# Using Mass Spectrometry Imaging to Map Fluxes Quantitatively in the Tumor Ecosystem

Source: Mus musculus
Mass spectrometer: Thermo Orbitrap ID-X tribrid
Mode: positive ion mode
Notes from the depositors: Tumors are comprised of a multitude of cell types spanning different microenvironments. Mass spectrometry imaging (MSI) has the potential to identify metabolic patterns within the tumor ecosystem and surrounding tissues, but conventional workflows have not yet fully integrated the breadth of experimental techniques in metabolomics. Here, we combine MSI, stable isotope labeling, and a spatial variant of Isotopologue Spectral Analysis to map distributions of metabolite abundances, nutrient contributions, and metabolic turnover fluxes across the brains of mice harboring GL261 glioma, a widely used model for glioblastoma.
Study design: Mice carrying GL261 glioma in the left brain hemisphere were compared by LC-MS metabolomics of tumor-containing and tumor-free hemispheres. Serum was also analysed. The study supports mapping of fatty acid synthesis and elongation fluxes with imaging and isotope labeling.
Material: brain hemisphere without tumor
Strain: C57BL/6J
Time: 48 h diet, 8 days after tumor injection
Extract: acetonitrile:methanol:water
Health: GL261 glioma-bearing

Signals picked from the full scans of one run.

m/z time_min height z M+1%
100.112 4.94 6.2e3 - -
118.123 4.94 6.0e3 - -
108.068 4.94 6.0e3 - -
394.207 4.94 5.9e3 - -
276.066 4.94 5.5e3 - -
240.142 4.94 5.0e3 - -
116.037 4.94 4.1e3 - -
80.024 4.94 4.0e3 - -
176.128 4.94 4.0e3 - -
155.081 4.94 3.9e3 - -
748.527 4.94 3.6e3 - -
162.009 4.94 3.1e3 - -
213.092 4.94 3.1e3 - -
416.028 4.94 2.9e3 - -
312.104 4.94 2.7e3 - -
117.072 4.97 6.8e4 - -
114.066 4.97 5.2e4 - -
80.049 4.97 3.4e4 - -
123.964 4.97 2.1e4 - -
245.126 4.97 1.7e4 - -
617.180 4.97 5.0e3 - -
192.122 4.97 4.4e3 - -
230.113 4.97 3.5e3 - -
74.078 5.00 6.4e4 - -
163.054 5.00 5.1e4 1 8
198.089 5.00 4.3e4 1 11
173.478 5.00 3.1e4 - -
240.109 5.00 1.3e4 - -
247.105 5.00 1.3e4 - -
215.139 5.00 1.1e4 - -
132.056 5.00 9.7e3 - -
80.045 5.00 9.4e3 - -
89.060 5.00 9.0e3 - -
456.883 5.00 8.9e3 - -
133.063 5.00 8.1e3 - -
808.145 5.00 5.8e3 - -
243.119 5.00 5.5e3 - -
241.112 5.00 5.5e3 - -
244.122 5.00 5.0e3 - -
322.187 5.00 4.1e3 - -
290.269 5.00 3.3e3 - -
786.165 5.03 3.7e4 1 20
219.019 5.03 2.1e4 1 20
327.159 5.03 1.5e4 1 26
791.181 5.03 1.1e4 - -
93.045 5.03 8.5e3 - -
116.064 5.03 5.2e3 - -
82.048 5.03 4.8e3 - -
534.861 5.03 4.3e3 - -
116.060 5.03 3.3e3 - -
78.009 5.03 3.0e3 - -
196.080 5.03 3.0e3 - -
139.095 5.03 2.7e3 - -
98.984 5.07 1.9e4 - -
73.075 5.07 1.8e4 - -
231.134 5.07 1.4e4 1 26
141.999 5.07 1.3e4 - -
194.048 5.07 1.2e4 - -
103.075 5.07 7.7e3 - -
125.107 5.07 5.8e3 - -
160.034 5.07 4.6e3 - -
275.160 5.07 4.1e3 - -
131.082 5.07 3.7e3 - -
190.067 5.07 3.3e3 - -
74.078 5.10 1.7e4 - -
136.062 5.13 2.1e4 - -
88.112 5.13 1.8e4 - -
275.060 5.13 1.6e4 - -
269.040 5.13 1.3e4 1 25
272.050 5.13 1.2e4 - -
155.066 5.13 1.2e4 - -
176.031 5.13 7.2e3 - -
105.954 5.13 6.1e3 - -
253.078 5.16 5.2e4 - -
247.058 5.16 5.0e4 1 24
250.068 5.16 4.5e4 1 27
190.144 5.16 3.6e4 1 12
100.076 5.16 2.4e4 - -
152.054 5.16 1.7e4 - -
103.956 5.16 1.2e4 - -
173.021 5.16 7.6e3 - -
95.013 5.16 5.9e3 - -
193.082 5.16 5.2e3 - -
216.123 5.16 5.2e3 - -
97.076 5.16 3.0e3 - -
137.046 5.19 6.9e4 - -
121.966 5.19 6.7e4 - -
273.121 5.19 3.2e4 - -
80.049 5.19 3.0e4 1 10
287.109 5.19 2.6e4 - -
93.040 5.19 2.3e4 - -
204.123 5.19 1.5e4 - -
311.098 5.19 1.5e4 - -
284.094 5.19 1.2e4 - -
188.070 5.19 9.3e3 - -
153.054 5.19 9.2e3 - -
205.126 5.19 7.2e3 - -
309.091 5.19 6.6e3 - -
275.135 5.19 6.5e3 - -
285.097 5.19 5.7e3 - -
112.076 5.19 3.4e3 - -
289.116 5.22 7.0e4 1 29
306.081 5.22 5.2e4 1 15
155.067 5.22 3.7e4 - -
288.112 5.22 2.8e4 - -
153.041 5.22 2.2e4 - -
189.122 5.22 1.6e4 - -
156.070 5.22 1.4e4 - -
132.056 5.22 1.1e4 - -
128.071 5.22 1.1e4 - -
292.126 5.22 8.1e3 - -
322.055 5.22 6.9e3 - -
651.567 5.22 3.5e3 - -
170.091 5.26 7.1e4 - -
123.964 5.26 3.3e4 - -
229.155 5.26 2.6e4 - -
126.103 5.26 1.7e4 - -
95.060 5.26 1.6e4 - -
134.081 5.26 1.5e4 - -
344.091 5.26 6.8e3 - -
204.026 5.26 5.9e3 - -
190.107 5.29 3.1e4 - -
116.143 5.29 1.9e4 - -
263.132 5.29 1.5e4 - -
102.128 5.32 7.5e4 - -
183.084 5.32 6.6e4 - -
191.130 5.32 2.7e4 - -
84.081 5.32 2.6e4 - -
145.986 5.32 2.0e4 - -
112.050 5.32 2.0e4 - -
88.112 5.32 2.0e4 - -
262.129 5.32 1.7e4 - -
291.155 5.32 1.7e4 - -
264.135 5.32 1.4e4 - -
162.096 5.35 2.7e4 - -
190.127 5.35 2.5e4 - -
147.042 5.35 1.5e4 - -
158.154 5.35 1.4e4 - -
143.082 5.35 1.2e4 - -
91.053 5.38 7.1e4 - -
147.120 5.38 5.6e4 - -
247.165 5.38 4.3e4 - -
103.038 5.38 3.1e4 - -
119.048 5.38 3.1e4 - -
133.063 5.38 1.4e4 - -
80.045 5.38 1.3e4 - -
109.065 5.38 1.3e4 - -
350.121 5.41 7.0e4 - -
162.105 5.41 6.4e4 - -
102.090 5.41 3.6e4 - -
85.028 5.41 3.6e4 - -
162.130 5.41 2.5e4 - -
248.113 5.41 2.5e4 - -
213.095 5.41 1.7e4 - -
137.060 5.41 1.5e4 - -
118.064 5.41 1.5e4 - -
162.732 5.41 1.4e4 - -
166.058 5.44 4.1e4 - -
161.092 5.44 1.7e4 - -
101.059 5.44 1.4e4 - -
173.478 5.47 6.8e4 - -
491.187 5.47 6.5e4 1 47
114.066 5.47 4.8e4 - -
162.137 5.47 2.2e4 - -
321.150 5.47 1.7e4 - -
166.108 5.47 1.5e4 - -
147.984 5.47 1.4e4 - -
145.097 5.47 1.1e4 - -
313.123 5.50 6.7e4 - -
295.113 5.50 4.3e4 - -
393.330 5.50 3.4e4 2 42
348.069 5.50 3.1e4 - -
161.130 5.50 2.5e4 - -
87.044 5.50 2.4e4 - -
163.098 5.50 2.0e4 - -
130.159 5.50 1.9e4 - -
343.132 5.50 1.7e4 - -
144.102 5.50 1.5e4 - -
256.082 5.50 1.4e4 - -
90.091 5.50 1.4e4 - -
319.143 5.50 1.1e4 - -
341.125 5.50 9.7e3 - -
352.119 5.50 8.9e3 - -
335.105 5.53 5.4e4 - -
314.085 5.53 3.4e4 - -
103.956 5.53 2.8e4 - -
285.129 5.53 1.8e4 - -
237.911 5.53 1.7e4 - -
283.122 5.53 1.3e4 - -
282.119 5.53 1.1e4 - -
162.009 5.53 8.0e3 - -
146.081 5.53 6.1e3 - -
235.913 5.56 7.0e4 - -
123.964 5.56 6.8e4 - -
361.057 5.56 3.5e4 - -
340.980 5.56 3.0e4 - -
194.066 5.56 3.0e4 - -
177.039 5.56 2.9e4 - -
167.048 5.56 2.7e4 - -
148.060 5.56 2.6e4 - -
